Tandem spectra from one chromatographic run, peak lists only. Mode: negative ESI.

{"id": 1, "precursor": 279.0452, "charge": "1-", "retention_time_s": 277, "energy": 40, "msms": [[73.0296,43],[82.0646,36],[96.9605,69],[103.9209,39],[126.9044,39],[140.0480,203],[151.0373,999],[165.0165,44],[193.0477,596],[211.0580,212],[213.1137,47],[219.0249,173],[233.0406,67]]}

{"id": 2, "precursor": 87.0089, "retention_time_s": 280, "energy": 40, "msms": [[51.4595,73],[54.4853,66],[55.1917,68],[59.0137,67],[61.6584,70],[65.1785,71],[67.8141,72],[75.8439,81],[87.0088,999]]}

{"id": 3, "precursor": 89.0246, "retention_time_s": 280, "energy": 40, "msms": [[53.0216,31],[70.2708,34],[80.8077,32],[87.0089,45],[89.0246,999]]}

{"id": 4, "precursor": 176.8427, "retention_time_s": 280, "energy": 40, "msms": [[118.9660,588],[146.9609,999],[176.8428,200]]}

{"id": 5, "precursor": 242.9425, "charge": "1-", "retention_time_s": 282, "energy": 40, "msms": [[118.9660,72],[146.9608,999],[147.9642,28],[174.9556,224],[189.0075,20]]}

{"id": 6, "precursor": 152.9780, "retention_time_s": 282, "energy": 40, "msms": [[64.9986,136],[66.9943,213],[108.9887,441],[110.9844,999],[152.9780,28]]}

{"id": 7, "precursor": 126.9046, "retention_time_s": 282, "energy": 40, "msms": [[80.9940,24],[82.9895,334],[83.0503,236],[84.0533,11],[84.9852,83],[97.0301,7],[98.9850,18],[99.0458,10],[125.0238,10],[126.9047,999]]}

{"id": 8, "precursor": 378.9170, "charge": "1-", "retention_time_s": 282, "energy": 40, "msms": [[78.9590,530],[96.9700,321],[146.9608,491],[150.9797,45],[165.0569,23],[166.0599,216],[167.0634,399],[168.0679,64],[169.0697,20],[174.9555,999],[175.9587,23]]}

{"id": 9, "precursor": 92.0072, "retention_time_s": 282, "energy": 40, "msms": [[66.5233,851],[68.1368,837],[71.0006,916],[75.5011,932],[86.8101,999]]}

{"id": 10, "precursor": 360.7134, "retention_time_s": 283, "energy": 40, "msms": [[78.9592,63],[87.9255,30],[96.9701,58],[103.9208,44],[114.1167,25],[115.9209,26],[126.9046,999],[146.9608,58],[173.9710,28],[174.9550,121],[360.7129,108]]}

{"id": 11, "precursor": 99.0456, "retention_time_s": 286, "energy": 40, "msms": [[71.0137,44],[72.9930,109],[78.9591,999],[96.9606,224],[96.9700,174],[99.0459,44]]}

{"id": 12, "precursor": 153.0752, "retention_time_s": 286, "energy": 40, "msms": [[64.9986,87],[66.9943,214],[108.9887,300],[110.9844,999],[153.0753,47]]}

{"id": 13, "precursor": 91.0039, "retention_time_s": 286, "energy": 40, "msms": [[50.5125,85],[57.6484,84],[70.3452,84],[71.8906,93],[89.0246,999]]}

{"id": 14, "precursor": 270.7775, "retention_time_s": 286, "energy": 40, "msms": [[126.9047,999],[268.7784,75],[270.7770,305]]}

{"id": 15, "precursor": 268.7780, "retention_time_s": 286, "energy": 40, "msms": [[126.9047,999],[135.0308,54],[136.0355,23],[268.7783,191]]}

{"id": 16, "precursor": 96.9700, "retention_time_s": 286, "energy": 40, "msms": [[78.9591,999],[96.9699,200]]}

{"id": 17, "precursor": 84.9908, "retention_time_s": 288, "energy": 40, "msms": [[80.0006,22],[83.0253,97],[84.9908,999]]}

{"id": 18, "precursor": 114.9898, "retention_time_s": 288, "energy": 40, "msms": [[59.0136,34],[68.9955,999],[69.9990,27],[70.0482,32],[71.0501,59],[72.0455,34],[84.9908,97],[98.0254,41],[99.9262,105],[102.9888,26],[112.9857,74]]}

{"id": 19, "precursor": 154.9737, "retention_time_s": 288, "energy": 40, "msms": [[64.9986,32],[66.9943,257],[89.0246,22],[108.9887,102],[110.9844,999],[114.0560,24],[154.9737,80]]}

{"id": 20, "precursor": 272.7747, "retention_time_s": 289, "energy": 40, "msms": [[126.9047,999],[126.9788,21],[158.9501,25],[207.0628,32],[270.7763,188],[272.7749,161]]}

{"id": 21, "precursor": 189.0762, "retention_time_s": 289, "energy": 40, "msms": [[87.9255,267],[100.9538,56],[102.9492,999],[103.9206,243],[105.9362,28],[119.9148,22],[123.9460,25],[146.9382,69]]}

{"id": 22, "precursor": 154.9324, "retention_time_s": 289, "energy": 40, "msms": [[64.9986,34],[66.9943,253],[108.9887,125],[110.9844,999],[114.0558,25]]}

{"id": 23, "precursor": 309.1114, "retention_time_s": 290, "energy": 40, "msms": [[64.9701,28],[71.0501,25],[78.9591,23],[87.0567,26],[103.9205,42],[118.9664,22],[146.0819,492],[146.9608,999],[147.0859,160],[174.9556,880],[217.1188,63],[218.1228,33]]}

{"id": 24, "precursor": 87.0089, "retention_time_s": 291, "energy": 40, "msms": [[66.2137,89],[84.9855,93],[87.0088,999]]}

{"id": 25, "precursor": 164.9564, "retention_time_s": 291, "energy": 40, "msms": [[72.0090,629],[73.0124,66],[78.9591,235],[93.0349,21],[96.9701,785],[108.9376,46],[119.0499,86],[120.0534,47],[121.0288,51],[136.9320,457],[138.9287,107],[147.0448,999],[148.0482,571],[149.0515,129]]}

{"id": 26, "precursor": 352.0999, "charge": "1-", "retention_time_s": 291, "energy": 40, "msms": [[78.9591,499],[96.9701,999],[146.9608,48],[148.9565,41],[191.0555,43]]}

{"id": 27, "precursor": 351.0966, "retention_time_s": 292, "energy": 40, "msms": [[78.9591,459],[96.9701,999],[146.9612,31],[148.9570,21],[191.0558,31]]}

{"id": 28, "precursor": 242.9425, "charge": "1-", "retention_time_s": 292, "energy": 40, "msms": [[118.9659,70],[146.9608,999],[147.9643,26],[174.9556,209]]}

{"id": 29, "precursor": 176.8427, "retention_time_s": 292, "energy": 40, "msms": [[118.9659,496],[146.9608,999],[147.9645,60],[176.8430,226]]}

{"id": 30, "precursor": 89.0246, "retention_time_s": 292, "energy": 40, "msms": [[58.2168,18],[60.8994,19],[71.0139,28],[71.5194,19],[74.3553,19],[76.2212,23],[89.0246,999]]}

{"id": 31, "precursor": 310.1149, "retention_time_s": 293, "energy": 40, "msms": [[63.9624,29],[64.9703,26],[71.0502,30],[78.9593,33],[87.0566,24],[99.0458,24],[118.9658,33],[146.0819,464],[146.9608,999],[147.0856,165],[174.9556,834],[175.9586,23],[217.1184,62],[218.1221,37]]}

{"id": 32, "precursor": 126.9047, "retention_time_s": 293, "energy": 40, "msms": [[80.9939,17],[82.9896,328],[83.0504,51],[84.9853,107],[98.9849,24],[126.9047,999]]}

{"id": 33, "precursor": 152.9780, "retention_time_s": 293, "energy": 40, "msms": [[64.9986,131],[66.9943,205],[108.9887,373],[110.9844,999],[121.0290,24],[149.0242,47],[151.0396,22],[152.9780,23]]}

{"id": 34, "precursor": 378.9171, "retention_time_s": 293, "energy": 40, "msms": [[78.9591,362],[96.9701,568],[146.9609,558],[174.9556,999]]}

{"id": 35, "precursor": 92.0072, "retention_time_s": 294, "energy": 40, "msms": [[52.0316,999],[55.4607,911],[56.4740,796],[58.8545,945]]}

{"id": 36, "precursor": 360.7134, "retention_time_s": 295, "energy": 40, "msms": [[71.0137,184],[72.0203,30],[78.9593,56],[99.9262,26],[100.1018,24],[103.9208,42],[126.9047,999],[146.9610,100],[174.9553,107],[236.1538,26],[264.8246,32],[323.2213,29],[355.2426,26],[360.7128,155]]}

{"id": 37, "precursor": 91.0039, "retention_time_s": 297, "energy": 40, "msms": [[52.7140,105],[52.8019,78],[54.6854,82],[74.9433,98],[78.7788,98],[89.0248,999]]}

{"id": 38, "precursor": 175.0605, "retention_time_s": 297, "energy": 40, "msms": [[85.0661,21],[113.0609,28],[115.0400,60],[118.9659,432],[146.9608,999],[147.9643,28]]}

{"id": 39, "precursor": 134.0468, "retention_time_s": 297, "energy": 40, "msms": [[92.0258,118],[92.0511,108],[107.0365,110],[109.0408,36],[117.0646,31],[134.0469,999]]}

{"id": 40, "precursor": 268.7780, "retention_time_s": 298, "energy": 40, "msms": [[126.9047,999],[132.9792,20],[135.0309,48],[268.7782,207]]}

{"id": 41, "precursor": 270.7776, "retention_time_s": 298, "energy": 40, "msms": [[126.9047,999],[268.7787,56],[270.7771,298]]}

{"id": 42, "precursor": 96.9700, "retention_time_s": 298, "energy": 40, "msms": [[78.9590,999],[96.9699,214]]}

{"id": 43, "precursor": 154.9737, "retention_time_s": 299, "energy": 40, "msms": [[64.9986,34],[66.9943,260],[89.0248,20],[108.9887,90],[110.9844,999],[114.0556,25],[154.9738,91]]}

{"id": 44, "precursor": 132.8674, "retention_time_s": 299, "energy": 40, "msms": [[59.0136,19],[85.0661,7],[87.0454,21],[102.9892,5],[107.0369,14],[131.0716,7],[132.8675,999]]}

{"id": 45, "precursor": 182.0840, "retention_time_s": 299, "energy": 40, "msms": [[68.9956,132],[86.9865,89],[90.0829,46],[92.9204,179],[92.9942,801],[94.9173,94],[112.9857,317],[120.0566,97],[125.9219,46],[136.8717,53],[136.9092,64],[136.9833,999],[138.8699,43],[138.9297,44]]}

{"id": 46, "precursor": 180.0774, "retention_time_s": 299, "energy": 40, "msms": [[68.9955,105],[86.9865,69],[92.9203,162],[92.9941,663],[103.9205,52],[112.9857,308],[119.0530,40],[120.0565,48],[122.9589,84],[134.9874,44],[136.8718,43],[136.9094,53],[136.9833,999],[150.9536,116]]}

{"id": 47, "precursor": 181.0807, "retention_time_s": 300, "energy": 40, "msms": [[68.9955,125],[86.9865,69],[87.9254,44],[92.9204,164],[92.9941,744],[94.9174,60],[103.9208,59],[112.9857,391],[119.0532,43],[120.0565,77],[136.8717,44],[136.9094,58],[136.9833,999],[138.8701,40]]}

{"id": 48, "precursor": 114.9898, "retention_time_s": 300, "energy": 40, "msms": [[68.9955,999],[69.0447,70],[69.9991,31],[70.0482,248],[71.0502,49],[72.0455,41],[84.9908,109],[98.0251,44],[99.9263,85],[102.9892,42],[112.9857,68]]}

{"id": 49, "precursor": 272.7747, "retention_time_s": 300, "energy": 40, "msms": [[126.9048,999],[126.9792,27],[201.0078,28],[270.7772,215],[272.7737,194]]}

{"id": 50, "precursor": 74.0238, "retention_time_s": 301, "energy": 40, "msms": [[56.0131,78],[57.8826,13],[58.0503,12],[72.0171,93],[74.0238,999]]}

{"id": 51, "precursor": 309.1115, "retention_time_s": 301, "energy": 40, "msms": [[64.9702,30],[87.0567,30],[103.9206,32],[118.9658,27],[146.0819,484],[146.9608,999],[147.0853,142],[174.9556,924],[217.1184,62],[218.1224,34]]}

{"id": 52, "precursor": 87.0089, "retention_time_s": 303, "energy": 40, "msms": [[59.6319,70],[69.5571,76],[78.3542,90],[84.9908,84],[85.1130,93],[87.0089,999]]}

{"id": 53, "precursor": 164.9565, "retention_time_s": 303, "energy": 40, "msms": [[72.0090,597],[73.0125,65],[78.9591,292],[87.9256,25],[96.9701,744],[108.9379,47],[119.0496,103],[120.9389,30],[121.0294,53],[136.9320,545],[138.9292,147],[147.0448,999],[148.0482,513],[149.0515,140]]}

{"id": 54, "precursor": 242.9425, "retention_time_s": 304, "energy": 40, "msms": [[118.9659,64],[146.9608,999],[147.9642,25],[174.9556,226],[189.0078,20]]}

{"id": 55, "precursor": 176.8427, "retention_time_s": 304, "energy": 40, "msms": [[118.9659,487],[146.9608,999],[147.9640,53],[176.8428,230]]}

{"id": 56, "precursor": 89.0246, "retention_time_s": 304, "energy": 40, "msms": [[52.4150,24],[89.0247,999]]}

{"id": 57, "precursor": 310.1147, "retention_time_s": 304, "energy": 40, "msms": [[78.9591,23],[118.9659,36],[146.0819,313],[146.9608,999],[147.0853,87],[174.9556,781],[175.9593,30],[217.1189,33]]}

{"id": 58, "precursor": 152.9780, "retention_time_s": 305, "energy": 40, "msms": [[64.9986,145],[66.9943,215],[108.9887,478],[110.9844,999],[152.9785,30]]}

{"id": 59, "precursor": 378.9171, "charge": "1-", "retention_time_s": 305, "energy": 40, "msms": [[78.9591,154],[96.9701,57],[146.9608,464],[174.9556,999],[175.9587,39]]}

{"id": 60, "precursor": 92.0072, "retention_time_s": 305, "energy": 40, "msms": [[60.2265,999],[63.5006,976]]}

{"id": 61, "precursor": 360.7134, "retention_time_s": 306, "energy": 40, "msms": [[78.9590,59],[99.9266,40],[103.9207,43],[126.9048,999],[146.9609,41],[155.0589,26],[164.9262,41],[174.9560,145],[211.2323,25],[237.8530,29],[360.7123,145]]}

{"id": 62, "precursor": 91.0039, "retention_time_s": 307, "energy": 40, "msms": [[50.7184,97],[56.5034,95],[60.9336,89],[63.2304,98],[63.6098,113],[67.0735,96],[74.4723,96],[85.1930,129],[89.0247,999]]}

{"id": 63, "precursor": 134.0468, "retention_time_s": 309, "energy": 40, "msms": [[92.0258,129],[92.0511,98],[107.0364,110],[134.0470,999]]}

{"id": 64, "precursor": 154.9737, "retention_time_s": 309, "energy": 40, "msms": [[64.9986,42],[66.9943,267],[89.0248,25],[108.9887,92],[110.9844,999],[114.0558,22],[154.9738,87]]}

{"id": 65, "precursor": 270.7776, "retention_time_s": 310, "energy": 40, "msms": [[126.9048,999],[268.7783,60],[270.7774,261]]}

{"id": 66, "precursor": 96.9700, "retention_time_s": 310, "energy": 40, "msms": [[78.9591,999],[96.9700,203]]}

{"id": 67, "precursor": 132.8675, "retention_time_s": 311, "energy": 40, "msms": [[59.0136,20],[87.0454,19],[102.9893,8],[107.0367,19],[132.8676,999]]}

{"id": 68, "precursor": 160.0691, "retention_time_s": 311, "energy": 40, "msms": [[81.0346,20],[83.0504,49],[95.0507,165],[97.0664,999],[98.0696,80],[102.9891,69],[115.0763,400],[116.0797,34],[130.9833,78],[141.0555,25],[160.0694,25]]}

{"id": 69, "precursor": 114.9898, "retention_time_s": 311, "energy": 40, "msms": [[68.9956,999],[70.0483,38],[71.0501,47],[72.0455,31],[84.9909,113],[98.0253,39],[99.9264,84],[102.9892,43],[112.9857,79]]}

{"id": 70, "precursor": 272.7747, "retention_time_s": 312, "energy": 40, "msms": [[126.9048,999],[158.9506,21],[270.7770,170],[272.7749,168]]}

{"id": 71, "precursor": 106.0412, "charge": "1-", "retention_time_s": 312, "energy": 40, "msms": [[61.0856,55],[65.0145,91],[87.9256,175],[103.9206,171],[106.0412,999]]}

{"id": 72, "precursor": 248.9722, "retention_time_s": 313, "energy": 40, "msms": [[78.9592,25],[112.9857,505],[113.0610,54],[153.0529,51],[155.0686,24],[180.9222,29],[181.0478,999],[182.0514,98],[194.9972,99],[205.0449,53],[222.9918,116],[248.9722,52]]}

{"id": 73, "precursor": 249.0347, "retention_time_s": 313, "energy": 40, "msms": [[112.9857,716],[118.9659,36],[121.0291,89],[136.9095,24],[136.9323,24],[180.9213,39],[181.0478,607],[182.0512,40],[194.9970,761],[196.0001,80],[209.9849,24],[220.9762,224],[222.9919,999],[223.9951,121]]}

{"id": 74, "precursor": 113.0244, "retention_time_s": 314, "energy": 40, "msms": [[68.9955,999],[84.9909,116]]}

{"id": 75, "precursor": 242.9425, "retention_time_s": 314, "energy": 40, "msms": [[118.9659,56],[146.9608,999],[147.9643,28],[174.9556,226],[189.0079,24],[215.0231,34]]}

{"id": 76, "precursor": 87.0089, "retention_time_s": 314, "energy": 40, "msms": [[54.1835,97],[65.5188,121],[78.6124,112],[81.8977,104],[84.9853,166],[87.0089,999]]}

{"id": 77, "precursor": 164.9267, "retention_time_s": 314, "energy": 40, "msms": [[93.0350,65],[108.0219,26],[121.0292,999],[122.0326,96]]}

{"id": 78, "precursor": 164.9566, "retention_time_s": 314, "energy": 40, "msms": [[93.0350,72],[108.0219,26],[121.0292,999],[122.0325,87]]}

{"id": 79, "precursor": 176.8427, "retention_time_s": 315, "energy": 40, "msms": [[118.9660,517],[146.9608,999],[147.9645,29],[176.8428,220]]}

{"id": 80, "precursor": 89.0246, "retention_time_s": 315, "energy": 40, "msms": [[59.6135,22],[64.5055,22],[66.5413,21],[73.4509,26],[79.4255,22],[81.0613,22],[87.0094,32],[89.0246,999]]}

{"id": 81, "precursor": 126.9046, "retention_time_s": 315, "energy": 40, "msms": [[80.9940,6],[81.0348,5],[82.9896,253],[83.0502,45],[84.9852,72],[97.0302,6],[98.9849,7],[126.9048,999]]}

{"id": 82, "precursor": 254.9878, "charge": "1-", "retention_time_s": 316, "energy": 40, "msms": [[78.9591,42],[80.0269,50],[82.9897,98],[91.0192,40],[108.0219,999],[109.0251,64],[113.0010,65],[121.0292,329],[126.9789,166],[161.0216,127],[167.0094,55],[187.0008,829],[188.0043,83],[210.9984,91]]}

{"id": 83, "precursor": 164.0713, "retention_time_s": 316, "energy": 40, "msms": [[72.0090,23],[93.0349,54],[96.9702,37],[108.0219,31],[121.0292,999],[122.0326,59],[147.0447,40]]}

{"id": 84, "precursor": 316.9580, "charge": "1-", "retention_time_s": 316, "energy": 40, "msms": [[68.9957,20],[82.0748,21],[112.9858,999],[121.0294,21],[136.9092,26],[146.9611,35],[174.9553,26],[180.9218,69],[194.9975,74],[220.9765,91],[222.9920,643],[223.9953,30],[248.9719,27]]}

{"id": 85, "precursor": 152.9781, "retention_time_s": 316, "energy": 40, "msms": [[64.9986,131],[66.9943,218],[108.9887,411],[110.9844,999],[152.9783,29]]}

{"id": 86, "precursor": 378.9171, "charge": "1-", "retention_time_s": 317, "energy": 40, "msms": [[78.9591,85],[96.9703,47],[146.9608,516],[174.9556,999],[175.9593,38]]}

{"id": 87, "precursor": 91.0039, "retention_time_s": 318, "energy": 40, "msms": [[54.5986,118],[59.4471,134],[79.9715,126],[82.1663,145],[89.0245,999]]}

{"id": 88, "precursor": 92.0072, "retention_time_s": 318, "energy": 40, "msms": [[51.3856,711],[56.0671,869],[58.1533,895],[59.7821,903],[61.2345,999],[80.7560,973]]}

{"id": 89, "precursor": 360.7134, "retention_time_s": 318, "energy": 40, "msms": [[58.9642,20],[68.9955,28],[78.9594,84],[87.9255,39],[99.9262,22],[103.9203,31],[112.9857,33],[119.8695,24],[126.9047,999],[146.9610,49],[174.9555,110],[252.0675,25],[360.7144,180]]}

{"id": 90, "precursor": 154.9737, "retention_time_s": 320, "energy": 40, "msms": [[64.9987,31],[66.9943,288],[89.0247,24],[108.9887,91],[110.9844,999],[154.9738,92]]}

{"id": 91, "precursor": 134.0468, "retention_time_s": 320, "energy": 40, "msms": [[88.0674,44],[92.0257,107],[92.0510,92],[107.0368,126],[134.0469,999]]}

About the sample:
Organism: Caenorhabditis elegans
Preparation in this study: Pooled samples resuspended in 120 uL water; HSS T3 UPLC, water/acetonitrile with 0.1% formic acid gradient; Q Exactive Orbitrap, positive and negative, 70-1000 m/z, data-dependent MS/MS.
Fraction: 4-4.5 min
Method: negative mode
Treatment: heat shock
Sample: fractionation: fraction 4-4.5 min
Data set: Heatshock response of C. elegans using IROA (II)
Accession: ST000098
